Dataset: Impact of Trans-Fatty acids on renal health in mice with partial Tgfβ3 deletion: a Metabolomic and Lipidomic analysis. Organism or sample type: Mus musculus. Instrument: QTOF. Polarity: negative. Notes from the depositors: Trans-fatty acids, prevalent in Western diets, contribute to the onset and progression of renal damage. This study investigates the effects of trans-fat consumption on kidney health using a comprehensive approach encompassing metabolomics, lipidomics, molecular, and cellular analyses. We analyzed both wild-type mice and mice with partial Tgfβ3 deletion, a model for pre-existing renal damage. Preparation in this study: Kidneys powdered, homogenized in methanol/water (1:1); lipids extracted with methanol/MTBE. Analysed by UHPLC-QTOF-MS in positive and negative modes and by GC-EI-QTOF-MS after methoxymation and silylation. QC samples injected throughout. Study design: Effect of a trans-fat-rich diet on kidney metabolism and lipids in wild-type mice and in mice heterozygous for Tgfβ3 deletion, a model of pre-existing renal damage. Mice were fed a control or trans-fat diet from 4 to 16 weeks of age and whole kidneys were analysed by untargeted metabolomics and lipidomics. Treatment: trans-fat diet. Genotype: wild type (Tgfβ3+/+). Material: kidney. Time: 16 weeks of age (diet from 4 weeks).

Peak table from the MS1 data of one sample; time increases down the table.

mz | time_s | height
740.960 | 1380 | 1.8e3
204.956 | 1380 | 1.5e3
702.964 | 1380 | 9.7e2
104.958 | 1380 | 9.3e2
160.984 | 1381 | 2.3e3
532.016 | 1381 | 1.1e3
828.952 | 1381 | 1.1e3
322.978 | 1381 | 8.5e2
472.968 | 1382 | 1.5e3
57.951 | 1382 | 1.5e3
163.925 | 1382 | 9.1e2
143.935 | 1382 | 9.0e2
228.990 | 1383 | 2.9e3
545.969 | 1383 | 2.1e3
804.971 | 1383 | 1.8e3
131.969 | 1383 | 9.9e2
297.048 | 1383 | 9.3e2
790.957 | 1384 | 2.3e3
341.109 | 1384 | 1.6e3
752.962 | 1384 | 1.0e3
582.975 | 1384 | 9.1e2
754.974 | 1385 | 1.6e3
524.849 | 1385 | 1.0e3
228.965 | 1385 | 8.6e2
218.985 | 1386 | 3.1e3
840.954 | 1386 | 2.1e3
990.944 | 1386 | 1.9e3
99.945 | 1386 | 1.3e3
772.949 | 1387 | 2.3e3
678.962 | 1387 | 1.4e3
188.948 | 1387 | 1.0e3
388.874 | 1387 | 9.2e2
203.940 | 1387 | 8.9e2
1140.933 | 1388 | 1.1e3
257.919 | 1389 | 1.1e3
129.880 | 1389 | 1.0e3
572.962 | 1390 | 2.0e3
160.989 | 1391 | 2.4e3
654.978 | 1391 | 1.3e3
256.894 | 1391 | 1.2e3
371.900 | 1391 | 8.7e2
355.029 | 1391 | 8.6e2
180.900 | 1392 | 1.9e3
180.914 | 1392 | 1.2e3
1090.937 | 1392 | 1.2e3
151.896 | 1393 | 1.1e3
308.909 | 1393 | 9.2e2
308.978 | 1395 | 1.0e3
322.888 | 1396 | 1.0e3
114.949 | 1396 | 8.8e2
756.957 | 1397 | 1.4e3
365.889 | 1397 | 1.2e3
86.953 | 1397 | 1.0e3
375.844 | 1397 | 9.4e2
488.830 | 1398 | 9.4e2
178.976 | 1399 | 1.0e3
160.977 | 1400 | 2.0e3
180.909 | 1400 | 1.4e3
330.898 | 1400 | 1.2e3
734.826 | 1400 | 9.4e2
820.954 | 1401 | 1.0e3
152.901 | 1401 | 9.3e2
720.961 | 1402 | 8.6e2
174.878 | 1403 | 9.8e2
606.037 | 1404 | 8.7e2
296.990 | 1405 | 1.4e3
188.948 | 1405 | 1.0e3
219.966 | 1405 | 9.6e2
507.875 | 1405 | 8.4e2
325.906 | 1406 | 9.3e2
222.950 | 1407 | 1.2e3
147.940 | 1407 | 9.6e2
368.977 | 1408 | 1.0e3
701.966 | 1408 | 9.7e2
488.830 | 1409 | 9.8e2
209.926 | 1409 | 9.5e2
95.952 | 1409 | 9.2e2
290.937 | 1410 | 1.0e3
176.909 | 1410 | 8.8e2
180.914 | 1411 | 1.3e3
163.977 | 1411 | 8.5e2
94.921 | 1413 | 1.0e3
96.939 | 1414 | 1.1e3
138.907 | 1415 | 9.1e2
371.901 | 1415 | 8.7e2
202.938 | 1416 | 1.4e3
262.861 | 1416 | 9.0e2
297.901 | 1416 | 8.6e2
751.962 | 1419 | 8.5e2
180.900 | 1420 | 1.4e3
163.926 | 1420 | 8.6e2
238.935 | 1421 | 9.0e2
188.947 | 1422 | 1.2e3
151.896 | 1422 | 1.0e3
385.981 | 1423 | 9.6e2
217.861 | 1424 | 1.7e3
375.951 | 1424 | 1.1e3
203.942 | 1424 | 9.0e2
1194.922 | 1424 | 8.4e2
340.204 | 1425 | 9.0e2
368.893 | 1426 | 9.7e2
492.898 | 1428 | 8.3e2
147.011 | 1429 | 9.6e2
178.993 | 1429 | 9.2e2
95.952 | 1430 | 9.9e2
643.849 | 1430 | 8.9e2
89.025 | 1431 | 9.1e2
456.862 | 1432 | 1.1e3
356.923 | 1432 | 8.3e2
1024.935 | 1433 | 9.9e2
802.812 | 1433 | 8.6e2
328.955 | 1434 | 1.1e3
99.945 | 1435 | 1.3e3
182.898 | 1435 | 8.8e2
290.936 | 1438 | 9.7e2
439.888 | 1439 | 1.4e3
385.980 | 1439 | 9.0e2
188.933 | 1439 | 8.6e2
1145.928 | 1440 | 9.7e2
322.892 | 1440 | 8.9e2
200.941 | 1442 | 9.7e2
104.996 | 1442 | 8.4e2
732.964 | 1443 | 9.7e2
1122.926 | 1443 | 9.0e2
379.156 | 1443 | 8.7e2
228.964 | 1443 | 8.5e2
424.911 | 1443 | 8.4e2
104.957 | 1444 | 1.1e3
204.955 | 1445 | 1.5e3
976.946 | 1445 | 9.3e2
117.936 | 1445 | 8.5e2
1006.946 | 1446 | 8.9e2
222.949 | 1446 | 8.8e2
257.920 | 1446 | 8.6e2
160.976 | 1448 | 2.8e3
180.904 | 1448 | 1.6e3
308.979 | 1449 | 1.0e3
57.962 | 1449 | 9.5e2
308.909 | 1449 | 9.0e2
151.896 | 1451 | 8.5e2
322.888 | 1452 | 1.1e3
566.901 | 1452 | 9.0e2
1002.944 | 1452 | 8.8e2
375.844 | 1452 | 8.5e2
1080.928 | 1454 | 1.0e3
228.964 | 1454 | 9.7e2
325.906 | 1455 | 1.1e3
796.793 | 1455 | 8.7e2
306.917 | 1456 | 1.5e3
712.837 | 1456 | 1.1e3
203.940 | 1456 | 1.0e3
1026.942 | 1456 | 9.1e2
142.896 | 1457 | 1.4e3
188.933 | 1457 | 8.7e2
89.025 | 1458 | 9.0e2
180.914 | 1459 | 1.4e3
538.965 | 1460 | 9.8e2
643.850 | 1460 | 8.4e2
176.909 | 1461 | 1.2e3
163.925 | 1461 | 8.9e2
114.949 | 1461 | 8.9e2
640.966 | 1462 | 1.0e3
131.995 | 1462 | 8.6e2
456.862 | 1463 | 1.3e3
375.951 | 1464 | 9.3e2
299.933 | 1464 | 8.5e2
131.969 | 1467 | 8.4e2
146.961 | 1468 | 2.0e3
862.686 | 1468 | 1.1e3
143.937 | 1468 | 1.0e3
254.931 | 1469 | 1.1e3
852.955 | 1469 | 1.0e3
250.145 | 1470 | 1.3e3
147.011 | 1470 | 9.0e2
290.936 | 1471 | 1.2e3
129.880 | 1471 | 1.1e3
174.997 | 1471 | 1.1e3
119.946 | 1471 | 9.7e2
322.893 | 1471 | 9.5e2
95.952 | 1472 | 9.3e2
711.836 | 1472 | 9.2e2
165.979 | 1474 | 1.1e3
340.203 | 1474 | 1.1e3
260.916 | 1474 | 8.3e2
780.823 | 1475 | 1.0e3
99.945 | 1476 | 1.3e3
238.933 | 1476 | 8.6e2
139.891 | 1477 | 1.2e3
578.867 | 1477 | 9.6e2
308.909 | 1477 | 9.6e2
272.959 | 1477 | 8.8e2
172.867 | 1477 | 8.7e2
240.062 | 1478 | 1.1e3
182.898 | 1478 | 9.7e2
322.888 | 1478 | 9.3e2
104.996 | 1478 | 8.5e2
86.954 | 1479 | 1.2e3
870.950 | 1479 | 9.7e2
952.948 | 1479 | 9.4e2
151.896 | 1479 | 8.9e2
